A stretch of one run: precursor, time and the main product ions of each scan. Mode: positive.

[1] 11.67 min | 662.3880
- LARGE [above 20% of base peak]: 70.0671
- SMALL [below 20%]: 71.0704, 72.0827, 86.0985, 120.0832, 136.0783, 155.0844, 173.1317, 183.1526, 201.1271, 217.1375, 229.1587, 230.1176

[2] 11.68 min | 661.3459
- LARGE [above 20% of base peak]: 70.0671
- SMALL [below 20%]: 71.0704, 72.0827, 86.0986, 120.0833, 136.0783, 155.0845, 173.1318, 183.1527, 201.1272, 217.1375, 229.1588, 230.1176

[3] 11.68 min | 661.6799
- LARGE [above 20% of base peak]: 70.0672
- SMALL [below 20%]: 71.0705, 72.0828, 86.0987, 120.0834, 136.0784, 155.0846, 173.1320, 183.1529, 201.1273, 229.1589, 230.1177

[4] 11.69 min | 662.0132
- LARGE [above 20% of base peak]: 70.0671
- SMALL [below 20%]: 71.0704, 72.0827, 86.0986, 120.0833, 136.0783, 155.0844, 173.1318, 183.1527, 201.1272, 217.1375, 229.1588, 230.1176

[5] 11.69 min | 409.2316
- LARGE [above 20% of base peak]: 70.0671, 72.0827, 86.0986, 230.1177
- SMALL [below 20%]: 71.0704, 116.0731, 120.0833, 133.0634, 136.0783, 173.1318, 183.1528, 201.1272, 205.1222, 213.0910, 213.1273, 217.1376, 229.1589, 231.1214, 235.1483, 244.1335, 245.1177, 300.1967, 337.2288

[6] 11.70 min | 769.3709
- LARGE [above 20% of base peak]: 70.0672
- SMALL [below 20%]: 71.0705, 72.0828, 84.0466, 86.0987, 101.0734, 110.0738, 115.0892, 120.0834, 136.0785, 155.0846, 183.1529, 217.1378, 226.1230, 229.1591, 230.1179, 233.1329, 244.1338, 383.2357

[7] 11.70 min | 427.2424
- LARGE [above 20% of base peak]: 70.0672, 72.0828, 86.0986, 230.1177
- SMALL [below 20%]: 71.0705, 116.0731, 120.0833, 136.0784, 173.1319, 183.1528, 201.1273, 213.0911, 229.1589, 231.1215, 244.1335, 300.1967

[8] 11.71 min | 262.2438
- LARGE [above 20% of base peak]: 70.0673, 116.0733, 229.1593, 230.1181
- SMALL [below 20%]: 57.0718, 72.0829, 86.0987, 118.0889, 120.0835, 136.0785, 173.1321, 201.1275, 205.1225, 225.1531, 231.1217, 235.1486, 244.1339, 245.1180, 262.2428

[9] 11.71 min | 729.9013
- LARGE [above 20% of base peak]: 70.0671
- SMALL [below 20%]: 71.0704, 72.0827, 86.0986, 120.0833, 136.0783, 155.0844, 173.1318, 183.1527, 201.1272, 217.1375, 229.1588, 230.1177

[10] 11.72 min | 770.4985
- LARGE [above 20% of base peak]: 70.0673
- SMALL [below 20%]: 71.0706, 72.0829, 84.0468, 86.0988, 101.0735, 110.0740, 115.0893, 120.0836, 136.0787, 155.0849, 183.1532, 229.1593, 230.1182

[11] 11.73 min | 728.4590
- LARGE [above 20% of base peak]: 70.0672
- SMALL [below 20%]: 71.0705, 72.0828, 86.0986, 120.0834, 136.0784, 155.0846, 173.1319, 183.1528, 201.1273, 229.1589, 230.1178

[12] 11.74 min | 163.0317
- LARGE [above 20% of base peak]: 70.0672, 98.9777, 116.0732, 116.9885
- SMALL [below 20%]: 57.0718, 69.0719, 71.0876, 72.0829, 81.0721, 83.0877, 86.0987, 95.0879, 101.0107, 105.0359, 107.0880, 109.1036, 119.0215, 120.0834, 132.9610, 149.0263, 158.9996, 161.0993

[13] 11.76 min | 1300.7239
- LARGE [above 20% of base peak]: 120.0838, 155.0851, 183.1535, 201.1281, 217.1385, 229.1599, 230.1188, 245.1339, 252.1399, 337.2309, 365.2264, 428.2234, 594.3379, 595.3410, 838.4637, 1300.7213
- SMALL [below 20%]: 110.0741, 126.0581, 136.0789, 173.1326, 211.1490, 212.1078, 226.1238, 233.1338, 240.1761, 244.1347, 261.1292, 300.1985, 338.2343, 341.1895, 366.2297, 383.2375, 440.2600, 527.2940, 609.3531, 839.4667

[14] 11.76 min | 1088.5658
- LARGE [above 20% of base peak]: 86.0988, 110.0740, 120.0837, 127.0896, 136.0788, 155.0849, 183.1533, 201.1279, 211.1124, 211.1487, 217.1383, 226.1236, 229.1597, 230.1185, 233.1335, 244.1344, 245.1336, 252.1396, 261.1290, 286.1822, 337.2305, 365.2260, 383.2370, 428.2228, 453.2191, 594.3369, 600.2904
- SMALL [below 20%]: 84.0468, 101.0735, 115.0894, 325.1576, 338.2338, 376.1947, 384.2403, 527.2935, 627.3633

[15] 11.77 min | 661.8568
- LARGE [above 20% of base peak]: 70.0672
- SMALL [below 20%]: 71.0705, 72.0828, 84.0466, 86.0986, 89.0620, 101.0733, 110.0737, 116.0731, 120.0834, 136.0784, 155.0845, 173.1319, 183.1529, 201.1273, 217.1377, 226.1229, 229.1590, 230.1178, 244.1337, 383.2352

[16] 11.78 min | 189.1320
- LARGE [above 20% of base peak]: 57.0718, 70.0672, 86.0987, 98.9777, 105.0360, 116.0732, 116.9885, 161.0993
- SMALL [below 20%]: 69.0720, 72.0829, 81.0721, 83.0877, 85.0670, 89.0620, 91.0566, 95.0879, 97.0672, 107.0880, 109.1037, 118.0889, 120.0834, 121.0674, 121.1038, 123.0831, 132.1046, 132.9610, 133.0677, 136.0785, 149.0264, 149.0991, 151.0784, 159.1201, 165.0944, 183.0842, 185.1686, 189.1312

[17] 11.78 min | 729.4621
- LARGE [above 20% of base peak]: 70.0672
- SMALL [below 20%]: 71.0705, 72.0828, 84.0466, 86.0986, 101.0733, 110.0738, 120.0834, 136.0784, 155.0846, 173.1320, 183.1529, 217.1377, 226.1230, 229.1590, 230.1179, 244.1338, 383.2355

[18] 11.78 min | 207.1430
- LARGE [above 20% of base peak]: 57.0719, 70.0673, 72.0830, 86.0988, 98.9779, 105.0362, 116.0734, 161.0996, 207.1424
- SMALL [below 20%]: 69.0721, 81.0722, 83.0879, 85.0672, 89.0622, 91.0567, 95.0881, 107.0882, 109.1039, 116.9887, 118.0891, 120.0836, 121.0676, 121.1040, 123.0833, 132.1049, 133.0678, 133.0889, 135.0834, 136.0787, 149.0266, 149.0994, 151.0787, 165.0946, 185.1689, 189.1316, 205.1224

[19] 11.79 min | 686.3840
- LARGE [above 20% of base peak]: 70.0673
- SMALL [below 20%]: 71.0706, 72.0829, 84.0467, 86.0987, 101.0734, 110.0739, 116.0733, 120.0835, 136.0786, 155.0847, 183.1530, 229.1591, 230.1180, 244.1339

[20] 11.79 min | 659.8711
- LARGE [above 20% of base peak]: 70.0672
- SMALL [below 20%]: 71.0705, 72.0828, 84.0466, 86.0987, 101.0734, 110.0738, 116.0732, 120.0834, 136.0785, 155.0846, 183.1530, 226.1230, 229.1591, 230.1179, 244.1338, 383.2355

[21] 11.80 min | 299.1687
- LARGE [above 20% of base peak]: 70.0673, 72.0829, 86.0987, 116.0733, 229.1593, 230.1181, 244.1340
- SMALL [below 20%]: 57.0718, 71.0706, 89.0620, 98.9778, 118.0889, 120.0835, 133.0888, 136.0786, 183.1531, 185.1687, 201.1275, 205.1225, 213.1277, 213.1641, 215.1434, 230.1626, 231.1217, 235.1486, 245.1343

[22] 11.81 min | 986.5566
- LARGE [above 20% of base peak]: 70.0673, 155.0848, 229.1594, 383.2365
- SMALL [below 20%]: 72.0829, 84.0467, 86.0988, 101.0734, 110.0739, 115.0893, 116.0733, 120.0836, 127.0894, 136.0786, 169.1372, 183.1531, 185.1688, 211.1486, 213.1279, 213.1642, 217.1381, 226.1233, 230.1183, 230.1630, 233.1333, 244.1342, 245.1333, 252.1394, 261.1287, 286.1819, 337.2301, 365.2256, 384.2397, 428.2225, 527.2928, 627.3624

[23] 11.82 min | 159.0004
- LARGE [above 20% of base peak]: 98.9777, 116.0732, 116.9885
- SMALL [below 20%]: 57.0718, 67.0563, 69.0720, 70.0672, 72.0829, 81.0721, 83.0877, 86.0987, 91.0566, 93.0722, 95.0879, 101.0108, 105.0360, 105.0723, 107.0880, 109.1037, 119.0216, 121.0674, 132.9610, 133.0676, 149.0264, 149.0991, 149.1355, 158.9997

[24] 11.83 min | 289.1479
- LARGE [above 20% of base peak]: 70.0673, 72.0829, 86.0988, 116.0733, 229.1594, 230.1182, 244.1341
- SMALL [below 20%]: 55.0562, 57.0719, 71.0706, 83.0878, 89.0621, 98.9778, 118.0890, 120.0835, 132.1048, 133.0888, 136.0786, 183.1532, 185.1688, 199.0769, 201.1275, 205.1226, 213.1277, 213.1642, 215.1434, 217.1380, 230.1629, 231.1218, 245.1182, 245.1344, 255.1179, 263.1444, 283.1133

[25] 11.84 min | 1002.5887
- LARGE [above 20% of base peak]: 70.0673, 229.1596, 383.2369
- SMALL [below 20%]: 72.0830, 84.0468, 86.0988, 101.0735, 110.0740, 115.0894, 116.0734, 120.0837, 127.0896, 136.0788, 155.0849, 183.1533, 211.1124, 211.1487, 212.1075, 213.1280, 217.1383, 226.1235, 230.1184, 230.1632, 233.1335, 244.1344, 245.1335, 252.1396, 261.1289, 286.1821, 337.2304, 365.2260, 384.2401, 428.2229, 440.2596, 527.2932, 627.3629

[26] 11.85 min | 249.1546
- LARGE [above 20% of base peak]: 57.0719, 70.0673, 72.0830, 86.0988, 116.0734, 229.1595, 230.1183, 244.1342
- SMALL [below 20%]: 55.0562, 69.0721, 81.0722, 83.0879, 89.0621, 91.0567, 95.0880, 97.0673, 98.9779, 101.0987, 109.0675, 109.1039, 118.0891, 120.0836, 132.1049, 133.0889, 136.0787, 185.1689, 199.0646, 199.0773, 201.1275, 205.1227, 213.1278, 213.1642, 215.1435, 225.1170, 230.1632, 245.1346

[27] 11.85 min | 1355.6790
- LARGE [above 20% of base peak]: 120.0839, 155.0852, 167.0855, 183.1536, 212.1079, 217.1386, 226.1239, 229.1600, 230.1188, 245.1340, 252.1401, 337.2310, 365.2265, 383.2378, 428.2237, 440.2603, 527.2943, 534.2317, 594.3381
- SMALL [below 20%]: 110.0742, 115.0896, 126.0582, 136.0790, 185.0965, 211.1491, 230.1635, 244.1348, 261.1294, 278.1562, 338.2345, 341.1895, 441.2638, 595.3419, 627.3642, 647.3181, 838.4642

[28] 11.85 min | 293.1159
- LARGE [above 20% of base peak]: 70.0674, 72.0831, 86.0989, 116.0735, 229.1597, 230.1185
- SMALL [below 20%]: 55.0563, 57.0719, 71.0707, 83.0880, 89.0622, 91.0568, 98.9780, 104.0556, 118.0892, 120.0837, 132.1050, 136.0788, 185.1691, 199.0775, 205.1228, 213.1279, 213.1644, 215.1437, 230.1632, 244.1344, 255.1182, 293.1150

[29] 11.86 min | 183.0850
- LARGE [above 20% of base peak]: 57.0718, 70.0672, 86.0987, 98.9777, 105.0360, 116.0732, 116.9885, 161.0993
- SMALL [below 20%]: 67.0563, 69.0720, 72.0829, 81.0721, 83.0878, 85.0670, 91.0566, 93.0722, 95.0879, 105.0723, 107.0516, 107.0880, 109.1037, 120.0834, 121.0674, 121.1038, 123.0831, 132.1047, 133.0676, 133.1039, 135.0832, 149.0264, 149.0992, 149.1355, 151.0784, 153.0941, 159.1201, 162.1026

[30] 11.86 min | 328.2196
- LARGE [above 20% of base peak]: 70.0673, 72.0830, 86.0988, 116.0734, 229.1595, 230.1183
- SMALL [below 20%]: 55.0562, 57.0719, 71.0707, 89.0621, 91.0567, 98.9779, 104.0555, 118.0891, 120.0836, 136.0787, 183.1533, 185.1689, 201.1277, 205.1227, 213.1278, 213.1642, 215.1436, 230.1629, 244.1342, 255.1180, 283.1134, 293.1149

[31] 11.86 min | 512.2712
- LARGE [above 20% of base peak]: 70.0672, 72.0828, 86.0987, 229.1591
- SMALL [below 20%]: 71.0705, 110.0738, 116.0732, 120.0834, 136.0784, 155.0846, 183.1529, 205.1224, 217.1378, 226.1230, 230.1179, 244.1338, 383.2357

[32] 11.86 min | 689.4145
- LARGE [above 20% of base peak]: 70.0672
- SMALL [below 20%]: 71.0705, 72.0828, 84.0466, 86.0987, 101.0734, 110.0738, 115.0892, 116.0732, 120.0834, 136.0785, 155.0847, 183.1530, 217.1378, 226.1230, 229.1591, 230.1180, 244.1338

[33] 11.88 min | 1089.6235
- LARGE [above 20% of base peak]: 86.0989, 110.0741, 120.0838, 136.0789, 155.0851, 183.1535, 211.1126, 211.1490, 217.1385, 226.1238, 229.1599, 230.1187, 233.1337, 244.1346, 245.1338, 252.1399, 261.1292, 337.2308, 365.2263, 383.2373, 428.2235, 527.2941
- SMALL [below 20%]: 84.0469, 101.0737, 115.0895, 116.0735, 126.0581, 127.0897, 169.1375, 212.1077, 235.1242, 286.1825, 341.1896, 440.2601, 594.3373, 627.3640

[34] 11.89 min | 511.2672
- LARGE [above 20% of base peak]: 70.0673, 72.0829, 86.0987
- SMALL [below 20%]: 71.0706, 110.0739, 116.0733, 120.0835, 136.0786, 155.0847, 183.1530, 205.1225, 217.1379, 229.1592, 230.1181, 244.1340

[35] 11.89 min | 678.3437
- LARGE [above 20% of base peak]: 70.0672
- SMALL [below 20%]: 71.0705, 72.0828, 84.0466, 86.0987, 101.0734, 110.0738, 115.0892, 116.0732, 120.0834, 136.0785, 155.0847, 183.1530, 226.1230, 229.1591, 230.1180, 244.1338

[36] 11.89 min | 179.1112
- LARGE [above 20% of base peak]: 57.0717, 70.0672, 98.9777, 105.0359, 116.0731, 116.9884, 133.0675, 161.0992
- SMALL [below 20%]: 55.0561, 59.0510, 67.0562, 69.0719, 71.0512, 72.0828, 81.0720, 83.0877, 86.0986, 91.0565, 93.0722, 95.0879, 105.0723, 107.0516, 107.0879, 109.0672, 109.1036, 120.0833, 121.0674, 121.1037, 132.1046, 132.9610, 135.0831, 149.0263, 149.0990, 151.0783, 162.1025, 179.1102

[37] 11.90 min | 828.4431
- LARGE [above 20% of base peak]: 70.0673
- SMALL [below 20%]: 71.0706, 72.0829, 84.0468, 86.0988, 101.0735, 110.0740, 115.0894, 120.0836, 136.0787, 155.0849, 169.1373, 183.1532, 217.1382, 226.1234, 229.1595, 230.1183, 244.1342

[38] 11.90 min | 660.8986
- LARGE [above 20% of base peak]: 70.0673
- SMALL [below 20%]: 71.0707, 72.0830, 84.0468, 86.0988, 101.0736, 104.0555, 110.0740, 116.0734, 120.0836, 183.1533, 229.1595, 230.1183, 244.1341

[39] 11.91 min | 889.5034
- LARGE [above 20% of base peak]: 70.0674
- SMALL [below 20%]: 71.0707, 72.0830, 84.0468, 86.0988, 101.0735, 110.0740, 115.0894, 116.0734, 120.0837, 126.0579, 136.0788, 155.0849, 169.1373, 183.1533, 197.1329, 211.1487, 213.1280, 215.1437, 217.1383, 226.1235, 229.1596, 230.1184, 244.1344, 245.1341, 337.2303, 383.2369, 428.2228

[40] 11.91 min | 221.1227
- LARGE [above 20% of base peak]: 57.0718, 70.0673, 72.0829, 86.0988, 91.0566, 98.9778, 105.0361, 116.0733, 120.0835, 161.0995, 179.1105, 189.1314, 199.0644, 199.0772, 207.1423
- SMALL [below 20%]: 55.0562, 59.0511, 69.0720, 81.0721, 83.0878, 85.0671, 95.0880, 97.0673, 107.0517, 109.1038, 118.0890, 123.0832, 132.1048, 133.0678, 136.0786, 149.0993, 151.0786, 181.0534, 183.1055, 205.1224, 215.1433

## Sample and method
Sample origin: Buttiauxella noackiae
Instrument: Q Exactive
Preparation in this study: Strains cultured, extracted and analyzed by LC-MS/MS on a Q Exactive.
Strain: NSW 11
Project: Tiny Earth JGI strains Batch 1
Keywords: Tiny Earth, JGI, Antibiotic Discovery
MassIVE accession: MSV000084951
